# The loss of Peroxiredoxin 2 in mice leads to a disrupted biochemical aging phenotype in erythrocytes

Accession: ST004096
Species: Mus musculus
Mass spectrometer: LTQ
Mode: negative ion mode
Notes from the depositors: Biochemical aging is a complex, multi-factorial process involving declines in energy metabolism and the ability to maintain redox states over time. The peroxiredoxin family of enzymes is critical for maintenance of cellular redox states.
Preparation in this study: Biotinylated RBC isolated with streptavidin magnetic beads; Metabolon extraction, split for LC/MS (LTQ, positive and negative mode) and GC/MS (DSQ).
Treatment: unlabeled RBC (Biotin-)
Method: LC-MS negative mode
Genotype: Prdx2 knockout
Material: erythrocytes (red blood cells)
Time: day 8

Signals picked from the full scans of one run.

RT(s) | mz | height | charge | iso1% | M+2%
307 | 843.2 | 1.7e3 | - | - | -
307 | 406.9 | 1.6e3 | - | - | -
307 | 786.1 | 1.4e3 | - | - | -
307 | 335.2 | 9.4e3 | - | - | -
307 | 728.2 | 5.8e3 | - | - | -
307 | 324.3 | 2.9e3 | - | - | -
307 | 288.7 | 2.5e3 | - | - | -
307 | 699.1 | 2.2e3 | - | - | -
307 | 762.2 | 2.0e3 | - | - | -
307 | 810.7 | 2.0e3 | - | - | -
307 | 564.3 | 1.9e3 | - | - | -
307 | 886.5 | 1.6e3 | - | - | -
307 | 677.2 | 1.4e3 | - | - | -
307 | 343.2 | 4.2e3 | - | - | -
307 | 554.6 | 3.2e3 | - | - | -
307 | 224.1 | 2.6e3 | - | - | -
307 | 405.4 | 2.1e3 | - | - | -
307 | 424.7 | 1.8e3 | - | - | -
307 | 528.5 | 1.4e3 | - | - | -
308 | 353.3 | 1.5e4 | - | - | -
308 | 418.4 | 6.4e3 | - | - | -
308 | 358.1 | 6.1e3 | - | - | -
308 | 354.4 | 6.0e3 | - | - | -
308 | 268.3 | 5.3e3 | - | - | -
308 | 437.3 | 2.4e3 | - | - | -
308 | 442.2 | 1.7e3 | - | - | -
308 | 857.4 | 1.4e3 | - | - | -
308 | 357.1 | 1.4e4 | - | - | -
308 | 517.2 | 4.3e3 | - | - | -
308 | 274.1 | 4.3e3 | - | - | -
308 | 304.2 | 3.3e3 | - | - | -
308 | 493.3 | 2.8e3 | - | - | -
308 | 734.3 | 2.5e3 | - | - | -
308 | 524.1 | 2.3e3 | - | - | -
308 | 495.3 | 2.0e3 | - | - | -
308 | 541.4 | 1.6e3 | - | - | -
308 | 817.3 | 1.5e3 | - | - | -
308 | 580.2 | 1.5e3 | - | - | -
308 | 629.2 | 1.4e3 | - | - | -
308 | 878.1 | 1.4e3 | - | - | -
309 | 370.8 | 1.6e4 | - | - | -
309 | 264.2 | 8.2e3 | - | - | -
309 | 372.2 | 5.1e3 | - | - | -
309 | 413.4 | 4.3e3 | - | - | -
309 | 386.8 | 3.5e3 | - | - | -
309 | 350.9 | 3.2e3 | - | - | -
309 | 546.4 | 3.2e3 | - | - | -
309 | 849.2 | 2.9e3 | - | - | -
309 | 930.0 | 2.5e3 | - | - | -
309 | 450.9 | 2.5e3 | - | - | -
309 | 540.3 | 2.0e3 | - | - | -
309 | 894.3 | 1.7e3 | - | - | -
309 | 660.5 | 1.6e3 | - | - | -
309 | 732.6 | 1.5e3 | - | - | -
309 | 523.5 | 1.4e3 | - | - | -
309 | 888.3 | 1.4e3 | - | - | -
309 | 542.4 | 1.4e3 | - | - | -
309 | 292.2 | 8.2e3 | - | - | -
309 | 389.2 | 7.4e3 | - | - | -
309 | 501.3 | 4.1e3 | - | - | -
309 | 395.9 | 2.3e3 | - | - | -
309 | 678.2 | 1.5e3 | - | - | -
310 | 325.2 | 1.4e4 | - | - | -
310 | 326.4 | 6.8e3 | - | - | -
310 | 459.3 | 3.3e3 | - | - | -
310 | 393.7 | 2.7e3 | - | - | -
310 | 336.3 | 2.7e3 | - | - | -
310 | 444.5 | 2.5e3 | - | - | -
310 | 874.2 | 2.4e3 | - | - | -
310 | 930.9 | 2.4e3 | - | - | -
310 | 884.9 | 2.0e3 | - | - | -
310 | 110.2 | 1.9e3 | - | - | -
310 | 498.3 | 1.5e3 | - | - | -
310 | 432.2 | 8.3e3 | - | - | -
310 | 433.2 | 4.4e3 | - | - | -
310 | 834.2 | 4.1e3 | - | - | -
310 | 597.7 | 3.4e3 | - | - | -
310 | 531.4 | 2.9e3 | 1 | 52 | -
310 | 460.2 | 2.8e3 | - | - | -
310 | 385.6 | 2.2e3 | - | - | -
310 | 563.3 | 1.9e3 | - | - | -
310 | 558.3 | 1.4e3 | - | - | -
310 | 266.4 | 1.7e4 | - | - | -
310 | 726.3 | 1.3e4 | 1 | 49 | -
310 | 265.4 | 1.2e4 | - | - | -
310 | 291.2 | 1.1e4 | - | - | -
310 | 859.9 | 9.1e3 | - | - | -
310 | 401.1 | 7.7e3 | - | - | -
310 | 656.2 | 4.9e3 | - | - | -
310 | 260.1 | 3.0e3 | - | - | -
310 | 490.6 | 2.8e3 | - | - | -
310 | 348.7 | 2.5e3 | - | - | -
311 | 373.5 | 8.3e3 | 1 | 39 | -
311 | 756.2 | 7.5e3 | 1 | 39 | -
311 | 428.5 | 4.3e3 | - | - | -
311 | 477.6 | 3.3e3 | - | - | -
311 | 421.5 | 2.8e3 | - | - | -
311 | 473.1 | 2.5e3 | - | - | -
311 | 533.5 | 1.9e3 | - | - | -
311 | 268.5 | 6.9e3 | - | - | -
